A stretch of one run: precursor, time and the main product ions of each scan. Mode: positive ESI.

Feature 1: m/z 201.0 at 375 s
[128.8, 100]
[182.8, 41]
[146.9, 20]
[110.8, 17]
[101.0, 4]
[164.8, 4]
[127.8, 2]
[146.2, 2]
[170.2, 2]

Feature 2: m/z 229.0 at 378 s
[210.9, 100]
[128.8, 60]
[146.8, 56]
[192.9, 19]
[140.9, 16]
[146.2, 9]
[110.9, 6]
[101.0, 6]
[228.9, 5]
[209.9, 5]
[127.7, 4]
[82.9, 3]
[174.8, 3]
[82.3, 2]

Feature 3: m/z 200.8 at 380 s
[128.8, 100]
[182.9, 29]
[146.8, 22]
[110.9, 17]
[165.0, 4]
[100.9, 3]

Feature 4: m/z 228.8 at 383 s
[210.8, 100]
[146.8, 46]
[128.7, 30]
[193.0, 14]
[140.8, 5]
[100.6, 5]
[228.7, 4]
[111.1, 4]
[209.2, 4]
[175.0, 3]
[82.8, 3]
[210.0, 3]
[205.9, 2]

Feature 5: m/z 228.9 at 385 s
[210.8, 100]
[146.7, 75]
[128.8, 60]
[140.9, 18]
[192.9, 17]
[100.9, 10]
[128.2, 6]
[82.9, 6]
[110.9, 4]
[229.3, 3]
[196.9, 3]
[139.7, 2]
[169.0, 2]
[71.0, 2]

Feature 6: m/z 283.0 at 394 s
[259.4, 100]
[218.8, 98]
[236.4, 41]
[235.5, 33]
[253.8, 26]
[241.9, 24]
[282.9, 21]
[281.0, 18]
[233.0, 18]
[142.7, 17]
[254.6, 15]
[198.6, 15]
[199.2, 14]
[210.8, 13]
[209.1, 13]
[220.4, 11]
[264.6, 11]
[250.9, 11]
[247.1, 9]
[201.0, 9]
[256.0, 9]
[256.9, 9]

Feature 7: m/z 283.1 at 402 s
[218.9, 100]
[259.6, 89]
[281.5, 31]
[234.4, 26]
[264.9, 21]
[235.6, 20]
[236.4, 20]
[237.1, 16]
[244.8, 13]
[257.0, 13]
[266.1, 11]
[91.3, 11]
[226.6, 11]
[257.9, 10]
[258.7, 9]
[209.0, 9]
[232.7, 7]
[229.8, 7]
[185.4, 6]
[260.2, 5]
[231.3, 5]
[148.9, 4]

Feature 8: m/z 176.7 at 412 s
[158.9, 100]
[176.9, 58]
[135.0, 13]
[149.0, 8]
[93.0, 5]
[79.0, 3]

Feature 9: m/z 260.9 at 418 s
[197.1, 100]
[243.0, 14]
[208.8, 10]
[232.7, 10]
[120.0, 10]
[215.0, 9]
[174.7, 8]
[218.7, 7]
[196.5, 6]
[237.6, 5]
[172.3, 4]
[236.7, 4]
[261.0, 3]
[86.0, 3]
[253.0, 3]
[186.0, 3]
[224.8, 3]
[239.0, 3]
[170.1, 2]
[212.7, 2]
[197.9, 2]
[246.9, 2]

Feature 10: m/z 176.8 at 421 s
[158.9, 100]
[176.8, 68]
[135.0, 10]
[106.9, 5]
[175.3, 4]
[153.7, 3]
[165.6, 2]
[133.4, 2]

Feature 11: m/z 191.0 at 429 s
[71.0, 100]
[159.0, 87]
[160.8, 71]
[131.0, 48]
[166.6, 40]
[148.9, 37]
[96.8, 28]
[172.9, 15]
[108.8, 14]
[114.6, 11]
[158.0, 11]
[111.1, 7]
[146.4, 6]
[162.9, 5]
[190.8, 5]
[174.9, 5]
[150.5, 4]
[72.6, 3]
[178.3, 3]
[154.5, 3]
[107.2, 2]
[137.0, 2]

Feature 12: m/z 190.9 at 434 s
[158.8, 100]
[160.8, 58]
[71.0, 56]
[166.8, 55]
[131.0, 54]
[96.8, 53]
[148.9, 52]
[114.5, 23]
[132.4, 18]
[120.1, 17]
[173.0, 15]
[160.1, 15]
[175.3, 11]
[108.7, 11]
[145.8, 9]
[177.2, 9]
[121.0, 7]
[162.9, 7]
[165.5, 7]
[167.8, 6]
[112.8, 6]
[134.7, 6]

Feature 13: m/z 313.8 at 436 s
[136.1, 100]
[296.0, 90]
[178.8, 26]
[96.8, 20]
[248.1, 17]
[278.1, 8]
[143.1, 7]
[290.2, 7]
[283.4, 5]
[176.9, 5]
[302.5, 3]
[212.7, 3]
[276.9, 3]
[231.8, 3]
[295.1, 3]
[282.7, 2]
[127.0, 2]
[230.0, 2]
[265.7, 2]
[307.6, 2]

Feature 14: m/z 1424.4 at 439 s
[1191.0, 100]
[1276.6, 62]
[1418.5, 52]
[1386.6, 34]
[1274.7, 33]
[1130.8, 23]
[1355.5, 15]
[1205.2, 13]
[1213.3, 3]

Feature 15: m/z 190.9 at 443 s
[70.9, 100]
[158.8, 96]
[96.8, 87]
[166.7, 72]
[148.8, 62]
[160.8, 48]
[130.9, 42]
[173.0, 28]
[137.0, 19]
[167.6, 15]
[119.0, 11]
[163.0, 10]
[145.0, 8]
[134.9, 8]
[132.9, 7]
[114.6, 6]
[120.1, 6]
[109.0, 6]
[110.8, 5]
[149.5, 5]
[143.9, 5]
[124.8, 5]

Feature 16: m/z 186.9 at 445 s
[163.8, 100]
[181.7, 90]
[128.8, 70]
[163.2, 30]
[172.8, 28]
[186.6, 27]
[153.5, 27]
[146.8, 27]
[181.0, 25]
[169.2, 25]
[114.9, 21]
[159.0, 17]
[155.1, 14]
[171.8, 13]
[142.7, 13]
[160.7, 10]
[135.9, 10]
[89.9, 10]
[114.1, 8]
[106.6, 8]
[146.1, 7]
[56.4, 7]

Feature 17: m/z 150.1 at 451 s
[121.1, 100]
[122.0, 23]
[130.8, 14]

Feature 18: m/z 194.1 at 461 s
[135.1, 100]
[57.9, 23]
[137.9, 16]
[176.0, 7]
[150.8, 5]
[132.7, 4]
[168.1, 3]
[165.0, 3]
[168.8, 3]
[175.1, 2]
[83.1, 2]

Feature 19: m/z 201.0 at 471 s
[128.8, 100]
[182.9, 44]
[146.8, 24]
[110.8, 19]
[128.2, 18]
[155.0, 6]
[100.9, 4]
[182.1, 3]

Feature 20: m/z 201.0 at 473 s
[128.8, 100]
[182.9, 42]
[110.9, 35]
[128.1, 18]
[146.8, 12]
[100.9, 6]
[200.6, 5]
[155.0, 4]
[153.0, 4]
[127.2, 3]
[71.9, 2]

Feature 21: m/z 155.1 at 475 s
[126.9, 100]
[70.0, 21]
[98.9, 12]
[81.9, 12]
[97.7, 8]
[127.9, 2]

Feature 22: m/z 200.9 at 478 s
[128.7, 100]
[183.0, 48]
[146.8, 17]
[110.9, 13]
[152.7, 5]
[126.7, 4]
[155.0, 4]
[127.6, 4]
[145.5, 3]
[101.0, 3]
[176.8, 2]

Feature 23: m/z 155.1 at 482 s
[126.9, 100]
[70.0, 39]
[98.9, 16]
[138.3, 7]
[82.1, 6]
[110.8, 4]
[128.0, 4]

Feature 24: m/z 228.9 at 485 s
[210.8, 100]
[146.8, 50]
[128.8, 41]
[82.9, 9]
[193.0, 9]
[100.8, 8]
[140.9, 6]
[110.5, 6]
[169.9, 3]

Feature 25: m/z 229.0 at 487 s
[210.9, 100]
[146.9, 48]
[128.9, 43]
[193.0, 16]
[140.8, 15]
[146.2, 14]
[100.9, 11]
[170.0, 9]
[110.8, 8]
[229.1, 8]
[144.7, 7]
[82.8, 5]
[100.2, 4]
[139.7, 4]
[192.3, 3]
[162.7, 2]
[200.1, 2]
[137.3, 2]
[161.9, 2]

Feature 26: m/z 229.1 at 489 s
[210.9, 100]
[146.8, 59]
[128.8, 58]
[192.8, 20]
[140.9, 19]
[169.8, 15]
[228.9, 8]
[82.7, 8]
[110.9, 8]
[183.1, 6]
[210.0, 5]
[101.1, 5]
[175.2, 4]
[146.1, 4]
[115.1, 3]
[127.0, 3]
[109.4, 2]
[167.1, 2]

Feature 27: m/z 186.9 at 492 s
[159.0, 100]
[181.6, 91]
[163.7, 53]
[172.8, 42]
[168.9, 37]
[128.9, 28]
[145.6, 21]
[158.2, 20]
[114.7, 16]
[146.5, 15]
[138.1, 14]
[187.2, 14]
[88.8, 12]
[153.4, 11]
[89.5, 9]
[142.7, 8]
[172.0, 7]
[169.9, 7]
[162.6, 6]
[69.4, 5]
[154.7, 5]
[140.8, 5]

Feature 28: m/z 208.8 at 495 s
[191.2, 100]
[166.9, 62]
[184.6, 62]
[192.9, 48]
[148.9, 44]
[180.9, 42]
[147.5, 42]
[184.0, 34]
[180.2, 34]
[146.0, 29]
[165.0, 27]
[165.9, 26]
[195.0, 25]
[100.2, 25]
[150.0, 25]
[198.9, 23]
[138.8, 22]
[209.1, 20]
[190.0, 18]
[154.3, 18]
[189.2, 16]
[182.9, 16]

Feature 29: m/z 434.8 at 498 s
[336.2, 100]
[209.9, 73]
[388.3, 69]
[226.3, 65]
[417.0, 49]
[328.4, 46]
[246.3, 40]
[304.3, 40]
[298.0, 38]
[274.0, 36]
[338.7, 28]
[342.9, 22]
[321.0, 21]
[404.9, 21]
[396.7, 21]
[322.4, 19]
[394.6, 10]
[251.9, 9]
[280.9, 9]
[388.9, 8]
[297.2, 8]
[280.0, 7]

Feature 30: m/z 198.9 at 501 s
[181.0, 100]
[153.0, 18]
[125.1, 13]
[180.1, 7]
[170.8, 4]
[112.9, 2]

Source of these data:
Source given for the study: lichen-associated bacterial communities
Mass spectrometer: Ion trap LC/MS Thermo
Preparation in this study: Bacterial extracts analysed by LC-MS on a Thermo ion trap instrument in positive ionisation mode.
Method: positive mode, ion trap LC-MS
Title: lichen-associated bacterial communities extracts positive mode
Accession: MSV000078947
